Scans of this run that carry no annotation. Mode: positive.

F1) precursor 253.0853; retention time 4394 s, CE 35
(129.0182,0.10) (151.0266,1.00) (151.9358,0.08) (185.1461,0.04) (197.0871,0.08) (225.0703,0.11) (238.1176,0.15)

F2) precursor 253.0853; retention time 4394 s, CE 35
(129.0769,0.08) (150.9875,1.00) (152.0381,0.23) (166.9205,0.05) (169.0612,0.05) (185.1611,0.05) (198.1113,0.03) (225.1670,0.13) (226.1280,0.06) (238.0552,0.14)
(239.1187,0.07) (251.2860,0.04)

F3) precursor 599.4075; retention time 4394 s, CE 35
(207.0920,0.03) (209.2274,0.03) (221.1563,0.13) (233.1955,0.03) (281.3309,0.06) (364.3400,0.04) (377.3870,0.04) (391.4456,0.05) (415.4415,0.04) (441.3765,0.04)
(489.4653,0.06) (493.4846,0.04) (507.4320,1.00) (563.4836,0.06) (581.4988,0.34)

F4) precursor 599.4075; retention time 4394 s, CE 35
(203.1806,0.04) (207.1838,0.03) (209.2230,0.04) (221.1797,0.16) (225.2010,0.03) (233.1771,0.04) (237.2291,0.04) (259.1693,0.03) (281.3175,0.05) (359.3354,0.03)
(377.3230,0.07) (401.3546,0.03) (441.3909,0.07) (489.4659,0.04) (493.4426,0.04) (507.4219,1.00) (508.4697,0.26) (563.3215,0.06) (564.6263,0.03) (581.4623,0.47)
(582.5058,0.16)

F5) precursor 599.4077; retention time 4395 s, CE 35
(207.1707,0.03) (221.2096,0.15) (233.2627,0.04) (237.2433,0.05) (281.1575,0.05) (299.1794,0.05) (364.3315,0.05) (373.3412,0.04) (377.4554,0.06) (415.4000,0.04)
(441.3922,0.08) (489.4398,0.05) (493.5248,0.04) (507.4145,1.00) (563.4792,0.05) (581.5913,0.35)

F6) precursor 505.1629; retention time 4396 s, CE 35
(253.0945,1.00) (487.1020,0.13)

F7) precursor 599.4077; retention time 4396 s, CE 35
(207.1433,0.05) (209.0844,0.03) (221.2106,0.14) (233.2056,0.03) (237.2378,0.04) (281.1947,0.06) (287.3303,0.03) (299.2763,0.04) (364.4449,0.04) (365.3253,0.03)
(377.4498,0.05) (391.2776,0.05) (441.3299,0.08) (489.4948,0.05) (493.4330,0.04) (507.3878,1.00) (508.4613,0.31) (563.5029,0.07) (581.5040,0.48) (582.6412,0.12)

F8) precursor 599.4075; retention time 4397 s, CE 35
(207.1569,0.05) (221.1448,0.11) (281.2872,0.06) (299.2542,0.04) (364.4125,0.04) (377.3095,0.04) (391.3228,0.03) (441.3944,0.04) (489.5491,0.04) (507.4052,1.00)
(563.3808,0.07) (581.5226,0.29)

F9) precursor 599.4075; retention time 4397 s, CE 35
(207.1744,0.05) (209.2301,0.04) (221.0937,0.14) (233.0830,0.05) (235.2832,0.03) (281.2218,0.05) (299.3642,0.04) (359.3589,0.04) (364.2667,0.04) (377.3356,0.06)
(391.3767,0.04) (415.3234,0.04) (441.3357,0.05) (493.4033,0.04) (507.4362,1.00) (508.5573,0.26) (563.5024,0.07) (581.4960,0.37) (582.5833,0.15)

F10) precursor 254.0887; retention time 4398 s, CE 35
(128.9318,0.14) (151.0668,1.00) (151.9216,0.26) (185.1475,0.04) (198.1341,0.04) (211.2374,0.03) (225.1320,0.07) (238.2042,0.29) (239.1714,0.12) (251.0847,0.03)

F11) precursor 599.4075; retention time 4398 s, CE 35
(207.2178,0.04) (221.0662,0.14) (233.1333,0.04) (281.2538,0.05) (299.2462,0.03) (359.3987,0.03) (391.4171,0.04) (441.3704,0.07) (489.3630,0.06) (493.3670,0.05)
(507.4470,1.00) (563.6425,0.07) (581.5526,0.38)

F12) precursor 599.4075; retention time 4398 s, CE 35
(207.1357,0.04) (209.0924,0.05) (221.0575,0.18) (233.1024,0.04) (281.2135,0.04) (299.3082,0.03) (364.3427,0.04) (365.3641,0.03) (373.3086,0.03) (377.3483,0.06)
(391.3170,0.05) (415.3950,0.03) (441.4026,0.08) (489.5298,0.05) (493.4011,0.04) (507.4471,1.00) (508.4344,0.25) (563.5318,0.08) (581.5093,0.40) (582.5848,0.13)

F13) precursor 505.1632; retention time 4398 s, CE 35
(253.1601,1.00) (385.2813,0.03) (459.2901,0.04) (486.6901,0.05) (487.3949,0.12)

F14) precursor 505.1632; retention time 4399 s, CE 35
(186.0587,0.09) (195.9989,0.07) (212.8883,0.11) (253.2173,1.00) (254.2483,0.93) (263.2615,0.73) (283.3433,0.08) (303.2565,0.08) (313.0767,0.12) (333.3428,0.22)
(343.3026,0.11) (360.1030,0.13) (367.1570,0.10) (368.4303,0.08) (379.2078,0.11) (380.2685,0.12) (383.3684,0.07) (394.0700,0.08) (398.2419,0.22) (398.8826,0.11)
(401.2638,0.14) (406.4193,0.17) (407.3222,0.16) (414.4353,0.10) (421.0453,0.20) (427.0880,0.16) (439.6945,0.10) (441.9442,0.10) (444.5341,0.07) (447.5290,0.07)
(469.5440,0.10) (475.7263,0.13) (485.6555,0.23) (487.3722,0.80) (488.4458,0.67) (497.5968,0.14)

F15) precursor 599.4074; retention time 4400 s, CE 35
(209.1301,0.05) (221.2102,0.14) (233.1372,0.04) (281.2868,0.03) (299.2878,0.03) (359.3882,0.05) (364.3347,0.05) (377.3247,0.05) (401.4519,0.04) (415.4519,0.03)
(441.3561,0.07) (489.3739,0.05) (493.4594,0.05) (507.4210,1.00) (563.5118,0.05) (581.5915,0.35)

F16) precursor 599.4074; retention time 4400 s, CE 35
(207.2076,0.05) (209.1627,0.04) (221.0994,0.15) (281.2733,0.05) (299.2039,0.05) (359.4263,0.04) (364.4456,0.04) (365.3799,0.04) (373.3538,0.04) (377.3798,0.07)
(391.2502,0.06) (401.3588,0.04) (415.4257,0.03) (441.2957,0.10) (489.3876,0.04) (493.4073,0.06) (507.4410,1.00) (508.5215,0.29) (563.5004,0.09) (564.6208,0.04)
(581.4708,0.43) (582.6196,0.18)

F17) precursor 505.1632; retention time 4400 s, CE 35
(253.1477,1.00) (417.2291,0.04) (486.4520,0.06) (487.4366,0.16) (489.4663,0.03)

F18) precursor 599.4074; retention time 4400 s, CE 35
(207.2309,0.03) (221.0288,0.13) (222.1631,0.08) (223.2142,0.04) (233.1309,0.03) (237.1913,0.04) (248.1775,0.04) (282.2816,0.05) (299.3738,0.03) (365.3763,0.07)
(378.2860,0.04) (392.4561,0.04) (416.2518,0.04) (441.4365,0.03) (442.3788,0.08) (490.4199,0.04) (494.5418,0.05) (507.4100,0.16) (508.4384,1.00) (509.4524,0.20)
(564.5436,0.11) (582.4791,0.56) (583.5195,0.14)

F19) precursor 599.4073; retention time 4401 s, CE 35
(209.1472,0.03) (221.1399,0.10) (281.2792,0.05) (299.2938,0.04) (364.3693,0.03) (377.4175,0.04) (391.4300,0.04) (415.3723,0.04) (441.4454,0.07) (489.4921,0.04)
(493.4753,0.05) (507.3941,1.00) (563.5245,0.06) (581.4765,0.30)

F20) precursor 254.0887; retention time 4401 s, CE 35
(103.0434,0.03) (129.0113,0.08) (151.0579,1.00) (152.0135,0.37) (153.1062,0.03) (167.1352,0.07) (168.1844,0.03) (179.0802,0.04) (183.1680,0.03) (197.9541,0.06)
(225.1508,0.09) (226.1744,0.04) (238.1974,0.12) (239.0196,0.09) (251.2070,0.04)

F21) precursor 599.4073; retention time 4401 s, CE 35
(207.2266,0.03) (209.2356,0.05) (221.1556,0.16) (223.2066,0.03) (233.0747,0.04) (247.2115,0.03) (259.1199,0.04) (281.2375,0.04) (299.1967,0.04) (359.2550,0.04)
(364.3455,0.07) (365.4265,0.04) (373.4286,0.03) (377.4106,0.05) (391.3132,0.06) (401.4136,0.03) (415.4037,0.04) (441.3414,0.07) (489.4352,0.03) (493.4562,0.05)
(507.4523,1.00) (508.5298,0.32) (563.6203,0.06) (564.5515,0.05) (581.4495,0.41) (582.5308,0.17)

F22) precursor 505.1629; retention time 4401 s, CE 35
(253.1888,1.00) (345.2569,0.04) (382.2352,0.04) (461.2383,0.05) (477.2702,0.04) (486.5826,0.04) (487.4120,0.21)

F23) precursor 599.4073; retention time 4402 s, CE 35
(209.1315,0.05) (221.0850,0.12) (222.1009,0.05) (282.2797,0.03) (286.3209,0.04) (365.3094,0.06) (377.2949,0.03) (378.2226,0.04) (391.4241,0.03) (392.3423,0.04)
(416.4004,0.04) (441.7613,0.03) (490.3640,0.05) (494.4551,0.06) (507.3965,0.22) (508.4277,1.00) (509.4704,0.20) (564.5861,0.10) (582.4880,0.58) (583.5106,0.11)

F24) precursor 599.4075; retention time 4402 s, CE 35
(203.1646,0.03) (207.0941,0.03) (209.1530,0.05) (221.1313,0.10) (233.0697,0.05) (237.1994,0.03) (247.1387,0.03) (281.2279,0.05) (364.3488,0.03) (373.2536,0.03)
(377.2846,0.05) (391.4141,0.04) (415.3621,0.04) (441.3468,0.06) (493.4355,0.04) (507.3926,1.00) (563.5205,0.07) (581.4926,0.33)

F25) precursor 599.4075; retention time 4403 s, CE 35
(197.1709,0.04) (209.1908,0.06) (221.0796,0.15) (233.2607,0.05) (235.2589,0.03) (237.2611,0.04) (281.2331,0.06) (287.2990,0.03) (299.2845,0.05) (311.1520,0.03)
(364.1983,0.06) (365.3927,0.05) (377.2555,0.05) (391.4458,0.04) (415.3299,0.03) (441.3312,0.08) (493.3901,0.04) (507.4548,1.00) (508.4880,0.28) (563.4650,0.07)
(581.5031,0.48) (582.5417,0.17)

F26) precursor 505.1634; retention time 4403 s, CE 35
(253.0883,1.00) (366.1610,0.06) (407.1256,0.03) (444.7882,0.05) (451.4304,0.03) (460.2898,0.03) (469.4555,0.05) (477.2970,0.03) (486.5736,0.08) (487.3924,0.22)
(488.4052,0.04) (496.0277,0.04) (496.7604,0.03)

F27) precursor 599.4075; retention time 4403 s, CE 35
(207.2209,0.04) (209.0704,0.04) (221.0671,0.10) (222.2403,0.08) (233.1068,0.04) (281.3337,0.05) (282.2903,0.06) (287.2877,0.03) (300.2752,0.04) (359.3914,0.03)
(360.3195,0.03) (365.3181,0.05) (366.4342,0.04) (377.4310,0.04) (378.3101,0.06) (392.3839,0.04) (402.3037,0.04) (416.4846,0.03) (441.4271,0.03) (442.3438,0.06)
(490.4243,0.04) (494.4266,0.05) (508.4780,1.00) (509.4335,0.17) (564.5837,0.13) (582.4609,0.62) (583.5625,0.13)

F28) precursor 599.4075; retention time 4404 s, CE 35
(209.1392,0.05) (221.0689,0.12) (237.2188,0.04) (281.2411,0.05) (299.2139,0.04) (359.3415,0.03) (364.3206,0.04) (373.3704,0.03) (377.4151,0.05) (391.4811,0.04)
(441.4567,0.06) (489.5419,0.05) (507.4118,1.00) (563.5437,0.06) (581.5475,0.32)

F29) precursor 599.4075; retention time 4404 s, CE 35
(203.1620,0.04) (207.1708,0.04) (209.2284,0.04) (221.0913,0.16) (222.0968,0.03) (233.2732,0.04) (237.2436,0.04) (281.1835,0.06) (299.2595,0.03) (359.1415,0.04)
(364.3430,0.04) (365.3640,0.03) (373.2486,0.05) (377.3713,0.05) (391.4458,0.05) (415.2910,0.05) (441.4825,0.07) (489.4235,0.03) (493.3981,0.04) (507.4353,1.00)
(508.4277,0.25) (563.4992,0.05) (581.4667,0.46) (582.4936,0.19)

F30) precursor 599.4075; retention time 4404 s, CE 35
(203.1216,0.03) (207.2652,0.04) (221.0821,0.11) (222.2393,0.07) (223.2214,0.03) (225.1442,0.03) (233.0945,0.03) (342.3806,0.03) (364.1761,0.04) (365.3312,0.05)
(378.3394,0.04) (392.4023,0.05) (416.4730,0.03) (442.4962,0.07) (490.4443,0.03) (494.5009,0.05) (507.4250,0.25) (508.4466,1.00) (509.4385,0.16) (526.5182,0.03)
(564.5385,0.09) (582.5223,0.65) (583.4479,0.14)

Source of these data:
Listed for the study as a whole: Petroselinum crispum, blank sample
Acquired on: LTQ-FT (Thermo Fisher Scientific)
Sample: treatment: cultivation shelf grown, 15N labeled; cultivar: Paramount; organism: Petroselinum crispum; tissue: shoot
Project: LC-MS analysis of parsley
Repository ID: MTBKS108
